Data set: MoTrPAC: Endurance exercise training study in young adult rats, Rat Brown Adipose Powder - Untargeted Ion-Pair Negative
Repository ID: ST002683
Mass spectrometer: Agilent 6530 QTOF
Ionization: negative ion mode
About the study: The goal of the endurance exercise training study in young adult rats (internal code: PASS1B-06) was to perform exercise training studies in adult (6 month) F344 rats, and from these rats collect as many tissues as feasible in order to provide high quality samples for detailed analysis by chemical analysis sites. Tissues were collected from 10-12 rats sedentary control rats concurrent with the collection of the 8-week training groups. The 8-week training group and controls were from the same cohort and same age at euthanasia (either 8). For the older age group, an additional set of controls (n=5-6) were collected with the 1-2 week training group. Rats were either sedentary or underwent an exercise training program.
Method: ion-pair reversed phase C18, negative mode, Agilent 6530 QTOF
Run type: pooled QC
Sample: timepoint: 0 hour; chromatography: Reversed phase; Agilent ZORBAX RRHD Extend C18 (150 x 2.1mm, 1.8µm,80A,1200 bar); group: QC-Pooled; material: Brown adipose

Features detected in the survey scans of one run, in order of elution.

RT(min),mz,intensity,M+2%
5.89,554.150,6.8e3,-
5.89,437.071,4.8e3,-
5.89,327.047,3.9e3,-
5.89,489.983,3.7e3,-
5.89,500.127,3.6e3,-
5.89,321.965,3.4e3,-
5.91,344.969,1.1e4,-
5.91,308.100,9.5e3,-
5.91,591.178,3.5e3,-
5.91,455.081,2.8e3,-
5.91,134.896,2.6e3,-
5.91,185.014,2.5e3,-
5.92,447.959,9.3e3,-
5.92,419.966,3.8e3,-
5.92,378.111,2.8e3,-
5.94,129.020,8.9e3,-
5.94,87.010,8.1e3,-
5.94,759.726,6.9e3,-
5.94,163.026,6.1e3,-
5.94,343.021,4.4e3,-
5.94,401.058,3.9e3,-
5.94,383.047,3.7e3,-
5.94,406.077,3.7e3,-
5.94,57.036,3.4e3,-
5.94,692.677,3.3e3,-
5.94,228.946,3.2e3,-
5.94,661.749,2.8e3,-
5.94,484.092,2.6e3,-
5.94,288.998,2.5e3,-
5.94,560.176,2.2e3,-
5.96,680.045,9.0e3,-
5.96,790.655,7.8e3,-
5.96,857.701,5.9e3,-
5.96,396.003,3.9e3,-
5.96,296.009,3.8e3,-
5.96,986.610,3.6e3,-
5.96,642.775,3.5e3,-
5.96,414.861,3.3e3,-
5.96,546.795,3.1e3,-
5.96,512.837,2.8e3,-
5.96,641.770,2.7e3,-
5.97,446.821,7.5e3,-
5.97,586.856,6.9e3,-
5.97,510.861,5.5e3,-
5.97,101.026,5.2e3,-
5.97,448.817,3.5e3,-
5.97,242.036,3.0e3,-
5.97,635.773,2.7e3,-
5.97,196.951,2.3e3,-
5.99,618.163,7.6e3,-
5.99,428.849,7.5e3,-
5.99,544.798,6.0e3,-
5.99,716.139,4.7e3,-
5.99,346.298,3.6e3,-
5.99,590.097,2.7e3,-
5.99,642.128,2.2e3,-
6.01,216.929,1.1e4,-
6.01,728.795,5.4e3,-
6.01,198.919,4.7e3,-
6.01,762.732,4.4e3,-
6.01,836.098,3.7e3,-
6.01,800.005,3.5e3,-
6.01,322.827,3.2e3,-
6.01,860.709,3.0e3,-
6.01,980.669,2.4e3,-
6.02,842.737,8.2e3,-
6.02,750.777,5.9e3,-
6.02,611.145,4.2e3,19
6.02,848.752,3.9e3,-
6.02,388.066,3.9e3,-
6.02,962.695,3.4e3,-
6.02,882.692,2.9e3,-
6.02,664.756,2.9e3,-
6.02,290.089,2.5e3,-
6.02,956.679,2.5e3,-
6.04,456.011,9.0e3,71
6.04,434.864,7.9e3,-
6.04,646.784,6.9e3,-
6.04,864.719,6.2e3,-
6.04,652.800,5.0e3,-
6.04,336.888,4.1e3,-
6.04,548.808,3.5e3,-
6.06,132.900,9.6e3,-
6.06,137.892,7.4e3,-
6.06,99.926,5.2e3,-
6.07,766.741,3.7e3,-
6.09,70.947,1.1e4,-
6.09,450.831,3.2e3,-
6.09,554.824,2.5e3,-
6.09,403.944,2.2e3,-
6.11,399.949,1.1e4,64
6.11,155.866,3.7e3,-
6.17,270.797,2.5e3,-
6.19,436.944,4.4e3,76
6.19,153.869,4.1e3,-
6.21,596.918,2.9e3,-
6.21,574.934,2.2e3,-
6.22,378.982,9.0e3,-
6.22,476.959,6.0e3,-
6.22,758.970,5.3e3,-
6.22,736.988,4.8e3,-
6.22,856.949,2.3e3,-
6.22,872.911,2.3e3,-
6.22,498.939,2.2e3,-
6.24,72.944,7.8e3,-
6.24,1018.999,3.4e3,-
6.24,1040.981,3.1e3,-
6.24,752.953,3.1e3,-
6.24,1012.981,3.0e3,-
6.24,1034.964,2.6e3,-
6.26,1039.110,5.7e3,-
6.26,1181.053,4.3e3,-
6.27,1077.060,6.8e3,17
6.27,592.977,4.8e3,40
6.27,1175.035,4.7e3,-
6.27,199.001,4.4e3,-
6.27,525.072,4.4e3,-
6.27,1191.106,2.2e3,-
6.29,817.031,1.1e4,10
6.29,921.022,1.0e4,-
6.29,78.960,6.8e3,-
6.29,316.981,6.2e3,-
6.29,654.976,5.7e3,-
6.29,915.006,5.6e3,15
6.29,899.040,5.6e3,15
6.29,557.003,4.5e3,-
6.29,936.989,4.4e3,-
6.29,598.992,4.0e3,-
6.29,1197.018,3.6e3,-
6.29,1099.042,3.3e3,23
6.29,318.978,2.6e3,-
6.29,59.015,2.6e3,-
6.31,660.992,6.2e3,-
6.31,341.025,5.7e3,-
6.31,217.003,4.8e3,-
6.31,281.005,3.8e3,-
6.31,160.962,3.7e3,-
6.31,1105.057,3.1e3,-
6.31,943.004,3.0e3,-
6.31,220.984,2.8e3,-
6.31,299.007,2.4e3,-
6.31,774.936,2.3e3,-
6.31,839.013,2.2e3,-
6.34,982.995,6.8e3,-
6.36,647.030,2.7e3,-
6.37,477.033,4.0e3,-
6.39,359.950,2.9e3,-
6.44,419.049,9.5e3,-
6.44,128.035,6.1e3,-
6.44,406.317,3.7e3,-
6.44,325.008,2.9e3,-
6.46,313.052,8.0e3,-
6.46,437.021,3.3e3,-
6.46,425.068,3.3e3,-
6.46,531.062,2.7e3,-
6.47,234.976,9.6e3,51
6.47,277.024,7.4e3,-
6.47,389.038,6.6e3,-
6.47,359.027,6.3e3,-
6.47,346.990,5.2e3,-
6.47,483.048,4.7e3,-
6.47,426.995,4.6e3,-
6.47,314.980,3.8e3,-
6.47,501.051,3.2e3,-
6.47,206.961,2.6e3,-
6.47,459.008,2.3e3,-
6.49,247.014,8.5e3,-
6.49,320.997,4.5e3,-
6.49,336.963,3.4e3,-
6.49,441.030,3.0e3,-
6.49,453.021,2.8e3,-
6.49,448.975,2.8e3,-
6.49,539.006,2.4e3,-
6.49,433.011,2.2e3,-
6.51,287.052,1.1e4,-
6.51,111.020,7.9e3,-
6.51,329.017,7.2e3,-
6.51,171.027,5.9e3,-
6.51,411.020,4.3e3,-
6.51,399.065,4.2e3,-
6.51,444.961,3.1e3,-
6.51,474.967,2.4e3,-
6.51,342.981,2.2e3,-
6.52,204.965,4.6e3,-
6.52,286.969,3.8e3,-
6.52,440.954,3.1e3,-
6.52,505.005,2.7e3,-
6.52,208.983,2.6e3,-
6.52,418.967,2.4e3,-
6.52,312.968,2.4e3,-
6.52,368.971,2.3e3,-
6.54,299.007,8.5e3,-
6.54,229.012,7.0e3,-
6.54,422.999,4.9e3,-
6.54,398.980,4.6e3,-
6.54,511.024,4.2e3,-
6.54,374.992,4.1e3,-
6.54,346.297,4.0e3,-
6.54,311.016,3.6e3,-
6.54,282.958,2.9e3,-
6.54,480.984,2.4e3,-
6.54,396.983,2.2e3,-
6.56,489.042,8.8e3,-
6.56,276.941,5.2e3,-
6.56,388.957,4.4e3,-
6.56,306.951,3.6e3,-
6.56,436.942,3.4e3,-
6.56,469.008,3.3e3,-
6.56,393.017,3.2e3,-
6.56,484.977,2.7e3,-
6.56,426.023,2.5e3,-
6.56,460.979,2.5e3,-
6.56,608.995,2.4e3,-
6.56,372.039,2.3e3,-
6.56,450.976,2.3e3,-
6.56,230.966,2.2e3,-
6.57,316.980,7.5e3,-
6.57,571.044,6.2e3,-
6.57,490.994,4.4e3,-
6.57,669.015,3.6e3,-
6.57,236.948,3.0e3,-
6.57,160.962,2.9e3,-
6.57,408.990,2.9e3,-
6.57,428.995,2.9e3,-
6.57,506.964,2.8e3,-
6.57,266.959,2.7e3,-
6.57,287.024,2.3e3,-
6.59,547.055,1.1e4,-
6.59,281.005,9.3e3,-
6.59,200.955,6.0e3,-
6.59,807.082,5.5e3,-
6.59,438.994,5.4e3,-
6.59,190.973,4.9e3,-
6.59,363.010,4.7e3,-
6.59,476.957,4.5e3,-
6.59,921.020,4.3e3,-
6.59,555.085,4.0e3,-
6.59,556.998,3.7e3,-
6.59,498.939,3.5e3,-
6.59,579.072,3.4e3,-
6.59,598.990,3.1e3,-
6.59,831.076,3.1e3,-
6.59,385.003,3.0e3,-
6.59,853.055,3.0e3,-
6.59,520.998,2.9e3,-
6.59,377.055,2.8e3,-
6.59,524.069,2.7e3,-
6.59,392.964,2.6e3,-
6.59,839.010,2.6e3,-
6.59,404.971,2.6e3,-
6.59,949.024,2.6e3,-
6.59,264.903,2.4e3,-
6.59,394.958,2.4e3,-
6.59,1040.979,2.2e3,-
6.59,262.994,2.2e3,-
6.61,801.062,9.9e3,-
6.61,639.010,8.6e3,-
6.61,660.994,7.8e3,-
6.61,823.046,7.7e3,-
6.61,563.016,6.4e3,-
6.61,283.069,5.7e3,-
6.61,364.968,5.4e3,-
6.61,543.094,5.2e3,-
6.61,943.005,4.9e3,-
6.61,491.113,4.3e3,-
6.61,758.969,4.0e3,-
6.61,767.104,4.0e3,-
6.61,829.066,3.9e3,-
6.61,780.955,3.7e3,-
6.61,667.012,3.5e3,-
6.61,445.011,3.5e3,-
6.61,507.075,3.2e3,-
6.61,99.926,3.2e3,-
6.61,1083.073,3.1e3,-
6.61,654.981,3.1e3,-
6.61,927.035,2.9e3,-
6.61,774.935,2.5e3,-
6.61,956.979,2.4e3,-
6.61,1062.960,2.4e3,-
6.61,194.939,2.4e3,-
6.61,250.993,2.4e3,-
6.61,597.105,2.3e3,-
6.61,225.064,2.3e3,-
6.61,116.051,2.2e3,-
6.61,272.976,2.2e3,-
6.61,964.994,2.1e3,-
6.62,429.154,6.2e3,-
6.62,379.043,5.4e3,-
6.62,501.060,4.7e3,-
6.62,605.051,4.5e3,-
6.62,261.037,4.2e3,-
6.62,399.027,3.4e3,-
6.62,301.055,3.4e3,-
6.62,409.167,3.1e3,-
6.62,196.895,2.7e3,-
6.62,845.030,2.7e3,-
6.62,682.976,2.6e3,-
6.62,645.021,2.6e3,-
6.62,783.071,2.2e3,-
6.62,382.993,2.2e3,-
6.64,130.944,9.3e3,-
6.64,509.084,5.4e3,-
6.64,323.042,5.3e3,-
6.64,407.173,5.0e3,-
6.64,461.047,3.8e3,-
6.64,315.097,3.8e3,-
6.64,367.089,3.7e3,-
6.64,505.141,3.7e3,-
6.64,92.928,3.5e3,-
6.64,445.068,3.3e3,-
6.64,599.033,3.2e3,-
6.64,318.976,3.1e3,-
6.64,400.968,2.9e3,-
6.64,431.150,2.7e3,-
6.64,383.051,2.6e3,-
6.64,391.082,2.5e3,-
6.64,545.046,2.4e3,-
6.64,405.044,2.3e3,-
6.66,443.075,8.1e3,-
6.66,300.040,7.8e3,-
6.66,381.010,7.2e3,-
6.66,141.017,7.1e3,-
6.66,249.055,5.5e3,-
6.66,132.924,4.0e3,-
6.66,340.994,3.8e3,-
6.66,146.983,3.8e3,-
6.66,271.037,3.0e3,-
6.66,449.091,2.9e3,-
6.66,100.934,2.8e3,-
6.66,561.073,2.7e3,-
6.66,117.929,2.7e3,-
6.66,307.068,2.6e3,-
6.67,103.040,4.6e3,-
6.67,385.050,3.4e3,-
6.67,456.996,2.6e3,-
6.69,484.960,6.9e3,-
6.69,550.995,6.4e3,-
6.69,397.079,5.9e3,-
6.69,290.966,5.6e3,-
6.69,421.070,5.3e3,-
6.69,283.020,4.6e3,-
6.69,529.004,4.1e3,-
6.69,478.946,3.7e3,-
6.69,514.982,2.8e3,-
6.69,417.015,2.7e3,-
6.69,760.962,2.2e3,-
6.69,359.008,2.2e3,-
6.71,268.978,9.1e3,-
6.71,328.997,7.4e3,-
6.71,647.014,6.9e3,-
6.71,274.992,5.5e3,-
6.71,713.048,5.1e3,-
6.71,641.000,4.1e3,-
6.71,834.996,3.8e3,-
6.71,672.942,3.5e3,-
6.71,437.056,3.2e3,-
6.71,841.009,3.2e3,-
6.71,432.985,3.1e3,-
6.71,308.929,3.1e3,-
6.71,1028.986,2.4e3,-
6.71,580.984,2.4e3,-
6.71,294.936,2.3e3,-
6.71,403.040,2.3e3,-
6.71,471.001,2.3e3,-
6.72,253.010,1.1e4,-
6.72,819.027,9.3e3,-
6.72,656.974,5.6e3,-
6.72,1013.023,4.5e3,-
6.72,813.012,4.3e3,-
6.72,650.959,4.0e3,-
6.72,1007.009,3.9e3,-
6.72,420.923,3.8e3,-
6.72,1079.056,3.8e3,-
6.72,885.062,3.7e3,-
6.72,1038.949,3.6e3,-
6.72,1104.993,2.8e3,-
6.72,570.282,2.7e3,-
6.72,306.894,2.3e3,-
6.74,286.948,9.4e3,-
6.74,925.006,7.7e3,-
6.74,828.988,7.5e3,29
6.74,1179.021,6.7e3,23
6.74,1185.036,6.4e3,-
6.74,985.023,6.1e3,-
6.74,822.971,5.6e3,-
6.74,464.924,4.4e3,-
6.74,1163.052,4.2e3,-
6.74,994.984,4.1e3,-
6.74,1194.997,4.0e3,66
6.74,458.961,3.5e3,-
6.74,272.954,2.9e3,-
6.74,534.187,2.7e3,-
6.74,1157.036,2.7e3,-
6.74,840.944,2.6e3,-
6.74,469.903,2.5e3,-
6.74,668.931,2.4e3,-
6.74,472.904,2.3e3,-
6.74,1034.940,2.2e3,-
6.75,398.941,1.2e4,41
6.75,634.992,1.1e4,-
